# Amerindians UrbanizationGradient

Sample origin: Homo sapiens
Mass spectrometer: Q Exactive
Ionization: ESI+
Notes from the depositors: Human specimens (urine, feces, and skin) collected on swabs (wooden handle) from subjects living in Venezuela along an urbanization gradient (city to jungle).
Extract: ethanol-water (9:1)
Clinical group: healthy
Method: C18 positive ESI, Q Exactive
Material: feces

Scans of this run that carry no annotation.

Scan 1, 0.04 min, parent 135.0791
strong (>30%): 93.0448 94.0526 135.0792
medium (5-30%): 84.0320
weak (<5%): 56.0374 83.0242 95.0610 107.0855

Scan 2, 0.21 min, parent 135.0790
strong (>30%): 93.0448 94.0527 135.0792
medium (5-30%): 84.0320
weak (<5%): 83.0242 95.0605

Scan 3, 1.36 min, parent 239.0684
strong (>30%): 55.0548 70.0654 72.0811 83.0493 84.0809 86.0966 89.0597 93.0697 95.0491 95.0856 99.0440 101.0595 109.0648 111.0804 120.0811 123.0803 134.0967 135.0805 138.0914 140.0708 179.0697 180.0654 180.1020 193.0849 221.0782 239.0670
medium (5-30%): 71.0495 81.0701 109.1011 133.0649 151.0753 175.0751 175.1232 181.0852 203.1062 215.0590

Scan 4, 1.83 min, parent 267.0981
strong (>30%): 55.0547 69.0702 70.0654 72.0810 74.0603 81.0699 84.0809 85.0648 86.0965 93.0699 95.0491 97.0648 99.0441 101.0597 105.0334 107.0855 109.0646 120.0808 121.0647 121.1010 123.0803 125.0596 129.1021 132.0767 137.0599 145.1011 148.1119 149.0962 166.0857 189.1272 191.1061 204.1382 209.1169 231.1370 249.1473 267.0997

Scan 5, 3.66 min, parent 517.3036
strong (>30%): 180.1019
medium (5-30%): 126.0914 148.0757 162.0914 181.1056 208.0969 333.1805 517.3020
weak (<5%): 81.0700 83.0857 95.0856 107.0855 122.0966 144.0808 164.1071 166.0861 244.1696 247.1810 305.1850 310.1793 392.2183

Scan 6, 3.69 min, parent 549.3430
strong (>30%): 299.1748 300.1825 549.3434
medium (5-30%): 424.2594 425.2671
weak (<5%): 227.1541 285.1591 301.1865

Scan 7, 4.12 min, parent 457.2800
strong (>30%): 55.0548 67.0546 69.0702 79.0545 81.0701 83.0857 85.0650 93.0700 95.0856 97.0649 99.0806 105.0699 107.0856 109.0648 109.1012 111.0805 119.0856 121.1013 123.0805 125.0962 131.0855 133.1012 135.0804 135.1168 145.1013 147.1170 149.0962 159.1170 161.1327 163.1119 171.1169 180.1019 191.1067 227.1260 385.2360 403.2463

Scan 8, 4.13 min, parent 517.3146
strong (>30%): 517.3157
medium (5-30%): 67.0546 69.0702 71.0495 79.0544 81.0701 83.0857 85.0650 93.0700 95.0856 99.0441 99.0805 105.0699 107.0855 109.0648 109.1012 119.0854 121.1012 123.0804 125.0962 133.1011 145.1010 147.1170 161.0598 163.1109 167.0709 171.1185 180.1019 189.0898 189.1266 191.0681 191.1043 261.1454 262.1538 278.1479 499.3039

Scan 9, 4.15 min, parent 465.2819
strong (>30%): 81.0701 93.0699 95.0855 465.2843
medium (5-30%): 67.0546 69.0702 79.0544 83.0857 85.0649 97.0648 97.1012 99.0805 105.0699 107.0855 119.0855 121.1012 125.0961 131.0855 133.1012 135.1169 137.0599 139.1117 145.1011 147.0803 147.1170 149.0961 159.1169 161.0961 171.1165 189.0915 227.1260 241.1419 245.1366 259.1525 411.2491 429.2550

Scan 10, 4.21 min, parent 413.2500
strong (>30%): 55.0547 67.0546 69.0702 79.0544 81.0701 83.0856 85.0649 91.0542 93.0700 95.0856 97.1012 99.0440 99.0805 105.0699 107.0855 109.1012 118.0863 119.0855 121.1012 123.0804 125.0961 131.0856 133.1011 135.1168 145.1012 147.1169 149.0963 151.1116 159.1168 163.1117 209.1168 261.1118 341.2112 359.2218 377.2287 379.2491

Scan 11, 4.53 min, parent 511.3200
strong (>30%): 55.0548 67.0546 69.0702 71.0494 79.0544 81.0701 85.0649 93.0699 95.0855 97.0648 99.0805 105.0699 107.0855 109.0649 109.1012 119.0855 121.0647 121.1012 131.0855 133.1012 135.0805 145.1012 147.1167 149.0962 159.1169 161.0959 161.1325 171.1168 183.1168 185.1326 189.1270 201.1271 217.1226 219.1379 221.1529 475.3048

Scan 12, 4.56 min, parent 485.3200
strong (>30%): 67.0546 69.0702 79.0544 81.0700 85.0649 93.0699 95.0855 97.0649 99.0804 101.0597 105.0699 107.0855 109.1012 111.0440 119.0855 121.1011 131.0855 133.1011 135.0804 135.1167 145.1012 147.1168 149.0962 149.1324 151.1118 159.1168 161.1325 163.1118 187.1480 191.1064 205.1586 219.1377 221.1534 413.2669 431.2757 449.2919

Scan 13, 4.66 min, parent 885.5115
strong (>30%): 180.1019 303.1696
medium (5-30%): 166.0863 168.1019 194.1175 289.1541 301.1539 305.1852
weak (<5%): 108.0808 120.0807 124.0756 126.0913 134.0964 181.1054 241.1333 273.1588 275.1388 283.1435 291.1697 293.1855 304.1730 343.1657 344.1727 428.2549 468.2492 593.3337

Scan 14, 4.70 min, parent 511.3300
strong (>30%): 67.0546 69.0702 71.0494 79.0544 81.0700 85.0649 91.0542 93.0700 95.0856 99.0804 101.0598 105.0699 107.0855 109.1012 111.0441 119.0856 121.1012 131.0855 133.1011 135.0804 135.1168 145.1012 147.0804 147.1169 149.0962 157.1013 159.1169 161.0962 161.1325 171.1168 189.1275 199.1120 217.1226 221.1533 235.1320 475.3053

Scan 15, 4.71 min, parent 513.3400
strong (>30%): 67.0546 69.0702 79.0544 81.0701 85.0649 93.0699 95.0855 97.0648 99.0805 105.0699 107.0856 109.0648 109.1012 111.0440 119.0856 121.0648 121.1011 131.0856 133.1012 135.0804 135.1168 145.1012 147.1168 149.0961 159.1169 171.1169 183.1167 185.1326 201.1273 203.1432 219.1381 221.1535 311.2004 329.2108 459.3106 477.3207

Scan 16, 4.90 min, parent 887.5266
strong (>30%): 180.1020
medium (5-30%): 166.0864 231.1494 273.1596 291.1700 303.1699 305.1854
weak (<5%): 126.0914 178.0864 181.1055 345.1811 470.2649

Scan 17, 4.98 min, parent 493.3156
strong (>30%): 67.0546 69.0703 71.0495 71.0859 79.0545 81.0701 85.0649 91.0543 93.0700 95.0856 99.0805 104.1071 105.0700 107.0856 109.1012 119.0857 121.1013 131.0856 133.1013 135.0806 145.1013 147.0805 147.1171 149.0963 157.1013 159.1170 161.0964 161.1326 171.1169 183.1171 184.0736 217.1228 313.2156 457.2921 475.3046 493.3151

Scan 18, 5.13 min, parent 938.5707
strong (>30%): 313.2733
medium (5-30%): 62.0605 155.0105 282.2790 314.2767 393.2405 436.2826 454.2930
weak (<5%): 57.0704 71.0859 81.0701 83.0857 85.1013 95.0856 109.1013 216.0636

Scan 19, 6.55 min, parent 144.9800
strong (>30%): 121.9661
medium (5-30%): 62.9295 103.9556 144.9822

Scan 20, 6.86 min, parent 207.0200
strong (>30%): 115.9641 133.9747
medium (5-30%): 156.9909 165.9912 184.0016
weak (<5%): 116.9721 138.9800 207.0181
